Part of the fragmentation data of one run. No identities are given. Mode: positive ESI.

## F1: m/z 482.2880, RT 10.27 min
433.210 <999>
146.112 <845>
301.183 <678>
117.087 <647>
359.171 <619>
196.133 <605>
465.102 <577>
419.236 <535>
359.189 <506>
266.203 <493>
325.700 <478>
437.269 <478>
176.115 <450>
408.265 <450>
286.177 <436>
90.066 <408>
150.108 <408>
237.100 <408>
337.239 <394>
272.173 <380>
371.182 <380>

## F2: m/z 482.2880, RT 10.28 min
117.095 <999>
389.161 <548>
421.327 <519>
453.270 <500>
89.059 <458>
362.285 <442>
419.302 <384>
254.205 <365>
423.275 <355>
59.050 <346>
358.229 <336>
429.175 <336>
259.135 <327>
307.168 <317>
465.296 <317>
310.222 <298>

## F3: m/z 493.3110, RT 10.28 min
365.138 <999>
365.156 <908>
117.101 <526>
378.175 <318>
411.356 <293>
337.236 <281>
456.763 <226>
290.163 <220>
366.163 <220>
284.117 <202>
265.095 <196>
411.151 <196>
452.210 <196>
360.751 <189>
373.290 <183>
367.161 <177>
289.154 <171>
296.288 <171>
396.231 <171>
369.149 <165>
159.048 <159>
365.116 <159>
473.326 <159>
115.065 <153>
124.034 <153>
471.261 <153>
165.139 <147>
320.227 <147>

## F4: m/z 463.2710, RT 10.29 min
385.290 <999>
385.306 <415>
381.175 <381>

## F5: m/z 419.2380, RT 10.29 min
419.237 <999>
337.205 <916>
293.135 <522>
337.223 <339>
379.206 <242>
294.140 <237>
317.116 <237>
210.080 <217>
277.153 <172>
125.114 <163>
301.005 <163>
233.159 <153>
207.099 <143>
360.230 <143>
261.176 <138>
265.058 <128>
267.208 <128>
268.311 <128>
284.147 <128>
124.072 <123>
333.198 <123>
379.189 <123>

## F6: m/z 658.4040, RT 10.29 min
390.095 <999>
562.860 <823>
640.501 <779>
177.114 <749>
587.794 <734>
205.997 <661>
218.116 <646>
125.064 <602>
591.741 <602>
322.244 <588>
485.279 <573>
508.175 <573>
634.682 <573>
363.284 <558>
149.024 <485>
385.189 <485>
408.198 <426>
485.793 <426>
311.196 <411>
440.276 <411>
656.499 <411>
89.061 <397>
289.195 <397>
568.402 <397>
617.371 <397>
643.361 <397>
623.077 <367>
183.104 <353>

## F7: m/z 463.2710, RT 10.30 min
385.292 <999>
239.139 <132>
336.171 <87>

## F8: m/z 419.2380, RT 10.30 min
293.135 <999>
412.353 <417>
361.231 <404>
263.166 <395>
301.158 <353>
161.092 <321>
337.203 <304>
360.333 <267>
257.133 <214>
165.094 <187>
338.350 <182>
207.108 <176>
149.096 <171>
280.206 <171>
337.245 <171>
375.212 <171>

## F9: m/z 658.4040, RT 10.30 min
485.289 <999>
542.294 <912>
89.063 <796>
636.924 <709>
559.300 <695>
419.847 <680>
430.313 <680>
602.474 <680>
641.484 <680>
412.150 <652>
636.881 <594>
501.021 <492>
520.306 <478>
631.365 <478>
587.295 <434>
599.367 <434>
158.097 <420>
194.120 <420>
107.085 <405>
309.144 <405>
623.427 <405>
538.623 <391>
552.873 <391>
232.136 <362>
370.242 <348>
380.213 <348>
397.034 <348>
405.201 <348>

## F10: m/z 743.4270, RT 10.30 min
743.433 <999>
580.352 <25>
732.697 <13>
703.363 <12>
562.614 <11>
570.331 <10>
418.353 <9>
372.178 <9>
528.379 <9>
265.162 <8>
730.737 <8>
302.079 <8>
570.859 <8>
626.043 <8>
158.106 <7>
417.271 <7>
282.167 <7>
513.226 <7>
699.368 <7>
728.417 <7>
363.099 <6>
503.895 <6>
624.683 <6>
683.439 <6>
684.460 <6>
705.828 <6>
445.252 <6>
588.260 <6>

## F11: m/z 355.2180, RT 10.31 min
273.916 <999>
180.081 <975>
164.884 <926>
260.916 <829>
173.989 <804>
256.870 <731>
314.241 <707>
151.115 <658>
263.232 <658>
315.265 <658>
188.107 <634>
314.253 <634>
165.865 <609>
179.111 <609>
221.121 <609>
284.216 <609>
314.090 <609>
126.126 <585>
253.168 <585>
119.089 <561>
192.032 <561>
239.140 <561>
254.869 <536>
105.034 <512>
164.873 <512>
185.010 <512>
226.119 <512>
250.171 <512>

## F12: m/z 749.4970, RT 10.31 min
749.494 <999>
133.086 <131>
273.229 <118>
177.117 <105>
273.333 <91>
344.960 <85>
149.106 <66>
131.068 <59>
279.148 <59>
344.246 <55>
291.239 <53>
546.332 <53>
532.602 <52>
439.240 <50>
85.101 <49>
273.236 <46>
175.100 <45>
613.363 <45>
509.150 <42>
579.328 <42>
732.877 <42>
221.129 <40>
678.211 <40>
733.334 <40>
255.175 <39>
399.224 <39>
697.976 <37>
733.201 <37>

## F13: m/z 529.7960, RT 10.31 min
489.243 <999>
365.148 <470>
291.241 <449>
488.229 <436>
489.220 <368>
407.191 <360>
133.088 <354>
222.189 <327>
490.230 <293>
366.139 <268>
379.748 <264>
358.252 <252>
490.245 <219>
248.217 <189>
367.136 <159>
335.658 <151>
371.188 <151>
494.318 <130>
234.125 <126>
432.293 <126>
194.109 <122>
135.086 <117>
419.412 <117>
229.055 <109>
446.686 <109>
133.096 <107>

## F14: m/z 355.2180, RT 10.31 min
146.026 <999>
338.289 <803>
314.239 <709>
221.160 <698>
254.866 <505>
338.302 <487>
255.871 <462>
291.186 <451>
215.123 <440>
318.249 <430>
152.067 <387>
107.083 <376>
310.349 <365>
176.971 <355>
251.187 <355>
177.093 <344>
210.887 <344>
86.102 <301>
123.118 <301>
201.102 <301>
105.067 <290>
195.068 <290>
273.164 <281>
183.084 <279>
273.153 <270>
135.118 <269>
148.121 <269>
238.180 <269>

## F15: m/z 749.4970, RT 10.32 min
749.500 <999>
291.234 <83>
133.089 <63>
89.058 <34>
697.371 <30>
624.189 <29>
708.185 <26>
462.150 <25>
191.118 <23>
217.125 <23>
479.237 <23>
505.022 <23>
667.581 <23>
165.058 <23>
175.143 <23>
682.065 <23>
191.101 <22>
261.118 <22>
295.212 <21>
235.143 <21>
423.313 <21>
467.224 <20>
622.889 <20>
612.380 <19>
317.249 <18>
531.276 <18>
247.217 <17>
442.129 <17>

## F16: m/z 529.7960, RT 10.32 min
366.153 <999>
489.237 <739>
488.242 <452>
365.151 <312>
367.151 <172>
89.061 <162>
405.723 <130>
331.670 <109>
209.133 <104>
462.291 <104>
396.734 <102>
490.232 <100>
365.160 <98>
489.216 <97>
247.220 <96>
489.263 <92>
512.253 <85>
133.083 <83>
263.075 <81>
429.352 <79>
187.046 <77>
247.198 <77>
401.235 <77>
466.758 <77>
397.211 <72>
501.807 <72>
377.174 <70>
473.376 <70>

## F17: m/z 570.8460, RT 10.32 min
144.085 <999>
451.234 <826>
85.102 <696>
177.111 <645>
291.233 <585>
133.085 <524>
254.143 <444>
89.061 <434>
184.112 <393>
310.327 <393>
166.096 <373>
178.113 <373>
487.232 <373>
59.054 <363>
371.165 <363>
184.163 <333>
402.107 <333>
529.323 <333>
531.322 <333>
121.065 <332>
407.195 <313>
523.352 <313>
430.241 <303>
454.262 <303>
553.409 <303>
359.168 <292>
386.279 <292>
503.228 <292>

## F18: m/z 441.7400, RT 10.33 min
405.289 <999>
360.323 <969>
275.104 <778>
296.217 <727>
161.099 <636>
124.076 <571>
109.079 <558>
243.962 <545>
272.132 <532>
400.189 <532>
401.266 <493>
220.136 <467>
401.292 <441>
127.080 <428>
151.124 <402>
142.094 <363>
360.146 <363>
67.056 <350>
205.098 <350>
326.221 <350>
379.397 <350>
383.193 <350>
380.425 <337>
309.140 <324>
193.082 <311>
267.143 <311>
360.336 <311>
361.197 <311>

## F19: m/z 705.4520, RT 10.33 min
291.232 <999>
133.085 <987>
431.142 <793>
499.342 <761>
609.353 <682>
89.061 <666>
384.252 <602>
665.397 <587>
679.466 <523>
421.231 <507>
383.166 <491>
427.245 <476>
133.094 <444>
188.117 <444>
393.265 <444>
527.085 <444>
485.230 <428>
209.117 <412>
563.500 <412>
662.923 <412>
211.136 <396>
520.324 <396>
608.784 <396>
646.054 <396>
665.376 <396>
135.078 <380>
173.024 <380>
216.180 <380>

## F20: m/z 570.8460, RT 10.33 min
247.146 <999>
451.223 <936>
552.368 <936>
487.238 <812>
166.091 <770>
354.712 <728>
341.151 <697>
188.104 <593>
231.140 <541>
316.250 <531>
262.156 <520>
511.340 <489>
165.097 <477>
133.096 <458>
291.109 <458>
232.133 <427>
529.325 <427>
120.102 <416>
489.188 <385>
426.785 <364>
101.062 <354>
291.235 <354>
388.214 <354>
147.110 <343>
232.085 <333>
458.193 <333>
529.470 <333>
568.306 <312>

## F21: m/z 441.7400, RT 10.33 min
270.903 <999>
401.209 <652>
360.325 <555>
331.119 <541>
218.108 <472>
140.090 <458>
369.263 <458>
213.166 <430>
399.177 <416>
133.132 <402>
438.255 <389>
198.195 <375>
91.061 <361>
175.089 <361>
217.163 <361>
238.901 <361>
270.152 <361>
385.293 <361>
305.179 <347>
365.322 <347>
169.132 <333>
270.132 <333>
401.225 <333>
178.091 <319>
111.120 <292>
171.074 <292>
208.100 <292>
337.201 <292>

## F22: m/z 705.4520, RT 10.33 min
705.461 <999>
445.900 <89>
563.531 <82>
277.084 <60>
89.065 <59>
291.235 <59>
554.635 <57>
552.043 <49>
247.208 <46>
341.269 <44>
496.344 <44>
520.786 <44>
386.282 <40>
541.642 <39>
495.186 <38>
544.893 <38>
437.198 <36>
674.376 <36>
157.102 <35>
137.094 <32>
394.120 <32>
623.939 <32>
335.258 <31>
562.373 <31>
597.437 <31>
620.791 <31>
619.312 <30>
622.408 <30>

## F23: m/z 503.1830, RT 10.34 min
381.118 <999>
380.120 <797>
219.129 <689>
316.240 <598>
289.205 <498>
209.126 <473>
458.391 <465>
423.224 <448>
366.688 <415>
149.104 <382>
290.191 <382>
315.181 <382>
276.173 <374>
443.308 <374>
303.231 <349>
262.188 <341>
363.197 <341>
363.219 <341>
209.111 <316>
416.270 <316>
423.245 <313>
178.981 <307>
195.142 <299>
380.142 <299>
408.273 <299>
291.250 <291>
400.056 <291>
296.178 <282>

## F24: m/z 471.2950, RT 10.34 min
349.174 <999>
471.289 <485>
391.310 <250>
390.203 <190>
349.194 <124>
342.226 <112>
107.089 <102>
371.161 <100>
414.351 <78>
373.166 <76>
430.977 <76>
244.158 <69>
390.319 <69>
454.167 <69>
378.180 <67>
155.036 <64>
71.086 <62>
81.067 <62>
366.221 <62>
185.107 <59>
328.193 <59>
372.268 <59>
394.269 <59>
102.071 <57>
222.137 <57>
277.149 <57>
277.229 <57>
290.102 <57>

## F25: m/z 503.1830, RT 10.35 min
296.186 <999>
467.315 <918>
381.108 <671>
135.084 <659>
282.193 <639>
380.121 <558>
425.265 <558>
89.060 <414>
331.219 <405>
117.095 <396>
262.090 <378>
423.222 <378>
460.804 <378>
135.120 <369>
423.240 <360>
297.070 <333>
81.070 <324>
164.111 <306>
474.297 <306>
166.094 <297>
309.184 <297>
408.689 <297>
387.252 <288>
127.079 <261>
149.032 <261>
121.073 <252>
262.209 <252>
292.229 <252>

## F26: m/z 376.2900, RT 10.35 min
103.052 <999>
376.290 <999>
335.189 <832>
219.216 <809>
237.179 <666>
295.191 <666>
187.020 <642>
109.973 <595>
335.203 <595>
336.234 <595>
336.249 <595>
80.950 <571>
266.209 <571>
318.808 <571>
319.298 <571>
341.241 <547>
103.074 <523>
296.229 <523>
319.239 <523>
245.110 <500>
285.237 <500>
290.824 <500>
119.080 <476>
189.090 <476>
254.243 <476>
314.118 <476>
86.058 <452>
163.101 <452>

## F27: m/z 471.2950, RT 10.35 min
349.171 <999>
431.280 <205>
89.068 <189>
386.124 <189>
247.137 <166>
411.265 <125>
463.745 <125>
379.282 <117>
191.108 <114>
388.229 <114>
419.262 <108>
326.977 <103>
453.312 <103>
387.141 <94>
285.202 <89>
153.056 <83>
297.036 <80>
337.224 <80>
373.072 <80>
431.254 <80>
140.119 <78>
115.078 <72>
243.232 <69>
366.264 <69>
72.054 <67>
112.112 <67>
121.072 <67>
199.070 <67>

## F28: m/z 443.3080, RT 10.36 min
287.059 <999>
385.295 <912>
359.223 <901>
416.254 <749>
249.081 <684>
243.042 <587>
185.089 <565>
425.367 <554>
355.277 <467>
391.194 <369>
91.077 <358>
191.117 <348>
215.005 <348>
362.119 <348>
396.334 <348>
426.252 <337>
121.005 <326>
219.142 <326>
276.114 <326>
289.700 <326>
402.254 <326>
414.219 <326>
249.061 <315>
278.093 <315>
290.221 <315>
304.194 <315>
313.202 <315>
387.432 <304>

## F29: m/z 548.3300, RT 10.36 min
292.238 <999>
529.660 <897>
481.227 <845>
121.069 <832>
105.071 <705>
165.106 <576>
252.074 <564>
481.209 <487>
509.261 <487>
363.188 <474>
461.057 <474>
384.124 <436>
123.940 <423>
432.224 <410>
539.823 <397>
271.164 <346>
267.137 <320>
369.232 <320>
406.900 <320>
287.237 <307>
375.201 <307>
526.313 <307>
165.092 <295>
255.174 <295>
265.157 <295>
293.169 <295>

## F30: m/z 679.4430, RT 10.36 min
533.179 <999>
415.717 <858>
133.088 <802>
375.231 <731>
662.370 <661>
266.171 <647>
209.122 <605>
446.283 <591>
642.348 <591>
425.240 <563>
530.982 <535>
599.455 <506>
269.151 <493>
111.079 <478>
469.467 <464>
108.056 <436>
175.114 <422>
670.441 <422>
212.147 <394>
561.430 <394>
586.273 <380>
649.324 <380>
662.447 <380>
296.147 <366>
514.297 <366>
633.466 <366>
665.794 <366>
420.757 <352>

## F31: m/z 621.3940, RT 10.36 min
621.393 <999>
522.532 <109>
315.267 <80>
592.810 <78>
417.237 <70>
580.300 <68>
554.356 <64>
90.070 <61>
586.423 <61>
329.179 <56>
335.226 <56>
465.274 <56>
568.681 <56>
513.361 <53>
525.358 <51>
181.125 <49>
207.036 <49>
385.190 <49>
579.349 <49>
502.291 <47>
440.122 <46>
467.197 <46>
435.185 <44>
438.250 <44>
259.088 <42>
544.027 <42>
241.129 <41>
405.250 <41>

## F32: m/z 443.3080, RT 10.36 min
403.221 <999>
228.134 <793>
261.162 <741>
344.196 <642>
135.108 <569>
183.103 <517>
171.004 <465>
362.173 <465>
299.339 <448>
426.298 <448>
109.101 <431>
246.142 <431>
313.017 <431>
371.118 <431>
134.101 <413>
232.140 <413>
344.183 <413>
414.742 <413>
173.075 <396>
269.126 <396>
346.241 <396>
385.301 <396>
416.294 <396>
300.199 <379>
161.135 <362>
193.017 <362>
248.180 <362>
258.178 <362>

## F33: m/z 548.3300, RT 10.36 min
530.001 <999>
467.045 <765>
363.124 <718>
245.187 <703>
111.009 <624>
545.177 <577>
507.239 <546>
373.894 <515>
444.781 <500>
419.776 <484>
247.210 <468>
275.934 <468>
449.257 <468>
340.241 <453>
175.065 <437>
450.191 <437>
471.359 <437>
512.250 <437>
59.051 <422>
125.024 <422>
165.087 <422>
371.174 <422>
433.230 <422>
323.201 <406>
352.163 <406>
415.297 <406>
449.781 <406>
242.959 <390>

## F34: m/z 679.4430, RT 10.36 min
529.470 <999>
411.217 <974>
491.732 <833>
484.241 <679>
133.093 <653>
593.366 <653>
221.135 <512>
199.095 <500>
638.264 <500>
265.230 <474>
346.209 <474>
558.679 <461>
255.162 <423>
282.221 <397>
553.324 <397>
663.303 <384>
667.866 <384>
376.216 <372>
558.248 <372>
198.051 <346>
318.251 <346>
425.197 <346>
553.390 <346>
603.803 <346>
667.742 <346>
400.256 <333>
265.181 <320>
267.100 <320>

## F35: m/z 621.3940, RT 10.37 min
621.396 <999>
133.094 <76>
423.197 <62>
465.213 <58>
161.061 <52>
303.962 <51>
525.310 <49>
337.204 <45>
172.081 <44>
338.182 <40>
105.073 <37>
153.092 <37>
379.154 <37>
282.216 <36>
421.208 <36>
491.300 <36>
274.229 <33>
416.214 <33>
440.989 <33>
559.278 <33>
557.770 <32>
581.269 <32>
250.179 <31>
210.102 <30>
504.833 <30>
556.913 <30>
585.406 <30>

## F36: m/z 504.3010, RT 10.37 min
504.296 <999>
383.118 <482>
133.085 <350>
344.265 <350>
460.300 <336>
383.133 <312>
428.093 <299>
151.097 <286>
186.093 <280>
166.092 <274>
377.190 <274>
89.058 <242>
381.105 <242>
381.128 <223>
260.195 <216>
136.097 <210>
177.110 <197>
382.156 <191>
393.215 <178>
326.209 <172>
330.741 <172>
293.254 <165>
416.213 <165>
423.113 <165>
426.255 <165>
79.058 <159>
123.119 <159>
467.810 <153>

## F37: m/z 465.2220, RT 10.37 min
385.293 <999>
386.293 <118>
435.266 <33>
223.054 <31>
128.076 <30>
378.122 <26>
253.199 <25>
429.286 <18>
185.092 <14>
263.166 <14>
271.039 <14>
423.271 <14>
229.103 <13>
219.149 <13>
233.152 <13>
293.134 <13>
124.969 <12>
338.239 <12>
282.123 <12>
425.272 <12>
181.054 <11>
297.048 <11>
299.121 <11>
323.803 <11>
325.156 <11>
385.159 <11>
424.219 <11>
89.057 <11>

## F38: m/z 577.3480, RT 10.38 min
419.702 <999>
541.258 <607>
463.395 <538>
396.209 <525>
321.289 <461>
339.748 <461>
133.081 <448>
274.314 <423>
349.279 <423>
541.406 <397>
494.233 <371>
443.293 <333>
458.980 <333>
556.340 <333>
201.156 <320>
235.139 <320>
303.200 <320>
387.224 <320>
428.229 <320>
429.339 <320>
437.262 <320>
514.323 <320>
266.105 <307>
301.076 <307>
316.944 <307>
343.158 <307>
377.187 <307>
488.365 <307>

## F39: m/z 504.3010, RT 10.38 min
383.118 <999>
109.072 <654>
404.861 <518>
465.252 <493>
468.364 <476>
297.030 <442>
372.286 <399>
431.178 <391>
496.268 <382>
226.110 <348>
289.870 <348>
381.112 <340>
307.140 <323>
385.180 <323>
245.166 <314>
121.073 <306>
144.083 <306>
263.211 <306>
475.311 <306>
423.222 <272>
433.226 <263>
281.174 <229>
320.125 <229>
346.308 <229>
388.343 <229>
331.249 <221>
135.075 <212>
171.032 <212>

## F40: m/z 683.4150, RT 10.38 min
571.369 <999>
112.114 <843>
665.345 <740>
399.780 <727>
157.123 <675>
143.115 <597>
644.955 <597>
471.803 <532>
619.337 <467>
605.937 <454>
173.937 <441>
133.095 <428>
295.168 <428>
451.519 <428>
244.202 <389>
371.182 <389>
515.262 <389>
578.326 <389>
96.925 <363>
362.999 <363>
213.130 <350>
492.818 <350>
69.070 <338>
624.327 <338>
360.276 <324>
477.322 <324>
517.267 <324>
147.089 <311>

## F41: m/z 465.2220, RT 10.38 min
385.296 <999>
386.296 <152>
110.066 <53>
425.207 <48>
101.067 <45>
383.194 <43>
128.076 <42>
112.120 <39>
173.067 <38>
384.201 <38>
179.152 <33>
263.202 <33>
447.265 <31>
135.085 <31>
253.205 <30>
341.248 <29>
383.176 <25>
239.103 <24>
338.159 <23>
405.313 <23>
416.222 <23>
267.174 <21>
333.035 <21>
397.230 <21>
415.046 <21>
103.037 <20>
121.086 <20>
208.069 <20>

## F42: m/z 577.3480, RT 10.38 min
577.344 <999>
538.112 <202>
411.271 <199>
332.763 <195>
407.308 <180>
335.757 <161>
427.313 <154>
462.286 <154>
301.078 <142>
362.208 <131>
347.140 <120>
569.377 <120>
460.666 <112>
519.327 <112>
532.369 <109>
518.327 <105>
235.168 <101>
292.206 <101>
338.974 <101>
565.130 <101>
90.064 <97>
501.263 <97>
536.263 <97>
560.283 <97>
251.023 <94>
257.993 <94>
295.136 <94>
325.288 <94>

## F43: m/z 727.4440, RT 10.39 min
146.101 <999>
319.237 <935>
385.234 <628>
588.282 <500>
517.914 <487>
643.391 <449>
665.255 <449>
492.352 <436>
573.185 <423>
406.082 <397>
629.037 <397>
650.412 <397>
533.200 <384>
144.076 <371>
248.169 <371>
595.918 <371>
209.054 <359>
687.350 <346>
688.005 <346>
572.293 <333>
595.478 <320>
446.308 <308>
709.015 <308>
202.125 <295>
370.200 <295>
461.228 <295>
523.193 <295>
645.971 <295>

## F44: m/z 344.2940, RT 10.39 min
116.055 <999>
270.205 <753>
245.211 <671>
273.132 <671>
119.088 <589>
275.171 <589>
134.104 <557>
107.089 <491>
218.198 <491>
144.098 <459>
188.044 <459>
150.121 <442>
195.081 <442>
160.091 <426>
219.123 <426>
149.071 <410>
262.150 <410>
303.152 <393>
217.121 <377>
326.246 <377>
217.106 <360>
278.129 <360>
288.101 <360>
227.087 <344>
283.126 <344>
109.070 <328>
123.113 <328>
173.870 <328>

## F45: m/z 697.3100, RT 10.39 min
638.360 <999>
612.087 <920>
477.324 <684>
455.828 <565>
180.113 <513>
403.094 <500>
544.001 <460>
247.127 <434>
427.067 <421>
438.286 <408>
170.118 <395>
179.106 <395>
85.070 <368>
569.229 <368>
590.841 <355>
654.352 <355>
331.172 <342>
413.287 <342>
643.456 <342>
175.131 <316>
225.123 <316>
508.669 <316>
570.375 <316>
588.375 <316>
292.119 <302>
321.163 <302>
604.577 <302>
631.448 <302>

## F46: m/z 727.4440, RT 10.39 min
452.697 <999>
548.359 <521>
501.216 <478>
509.297 <434>
541.354 <424>
710.436 <413>
710.618 <369>
452.321 <326>
517.286 <315>
711.406 <315>
342.173 <304>
219.158 <293>
469.250 <293>
710.220 <282>
721.064 <282>
177.109 <271>
524.330 <271>
609.065 <271>

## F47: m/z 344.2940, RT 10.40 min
268.187 <999>
341.940 <861>
328.253 <723>
93.069 <706>
304.260 <637>
143.090 <620>
165.152 <585>
146.098 <574>
199.146 <568>
272.243 <568>
302.253 <500>
175.147 <465>
309.211 <431>
81.070 <413>
149.108 <413>
289.135 <413>
121.099 <396>
217.087 <396>
275.035 <396>
83.056 <379>
106.061 <379>
189.130 <379>
163.149 <362>
188.037 <362>
141.067 <344>
172.865 <344>
200.150 <344>
222.940 <344>

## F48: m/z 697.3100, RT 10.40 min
249.178 <999>
635.339 <582>
622.820 <537>
326.172 <522>
256.167 <507>
245.121 <492>
608.215 <477>
420.238 <462>
659.790 <447>
639.702 <432>
255.121 <373>
480.685 <373>
100.112 <358>
608.326 <358>
612.945 <358>
668.814 <358>
156.101 <343>
407.769 <343>
221.077 <328>
422.683 <328>
529.208 <328>
649.309 <328>
680.404 <328>
458.408 <313>
577.352 <313>
614.947 <313>
679.370 <313>
688.860 <313>

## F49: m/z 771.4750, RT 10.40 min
771.485 <999>
636.731 <23>
495.213 <16>
216.146 <13>
554.699 <13>
287.200 <11>
349.144 <11>
240.170 <11>
257.137 <11>
536.047 <10>
566.149 <10>
221.152 <10>
450.281 <8>
457.220 <8>
686.608 <8>
155.111 <8>
475.816 <8>
264.853 <8>
466.387 <8>
756.862 <8>
759.102 <8>
387.154 <7>
387.186 <7>
391.255 <7>
757.817 <7>
399.213 <7>
161.126 <7>
385.170 <7>

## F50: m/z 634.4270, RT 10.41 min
133.089 <999>
502.770 <547>
89.059 <507>
291.232 <459>
153.121 <422>
291.247 <400>
210.119 <370>
490.314 <370>
314.122 <333>
516.191 <333>
247.197 <326>
617.428 <326>
449.323 <311>
487.307 <296>
556.667 <281>
144.078 <252>
397.238 <252>
185.112 <244>
610.363 <244>
518.284 <237>
395.126 <229>
619.729 <229>
165.092 <222>
136.081 <214>
503.236 <207>
505.323 <207>
513.082 <207>
177.117 <200>

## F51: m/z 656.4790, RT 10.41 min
157.120 <999>
525.339 <393>
615.215 <312>
99.082 <266>
117.096 <242>
346.330 <216>
117.090 <208>
215.166 <170>
158.131 <166>
177.110 <145>
129.092 <142>
115.075 <141>
115.080 <133>
331.258 <131>
542.944 <131>
149.023 <127>
617.104 <127>
603.424 <124>
134.086 <120>
415.194 <117>
429.135 <113>
647.825 <106>
101.096 <103>
174.030 <103>
479.345 <103>
494.400 <103>
615.365 <99>
617.335 <99>

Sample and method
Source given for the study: cover crops
Preparation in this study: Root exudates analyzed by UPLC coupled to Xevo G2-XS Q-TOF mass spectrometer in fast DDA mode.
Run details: material: root exudate
Title: CoverCrop RootExudates LCMS/MS DDA
Keywords: cover crops
MassIVE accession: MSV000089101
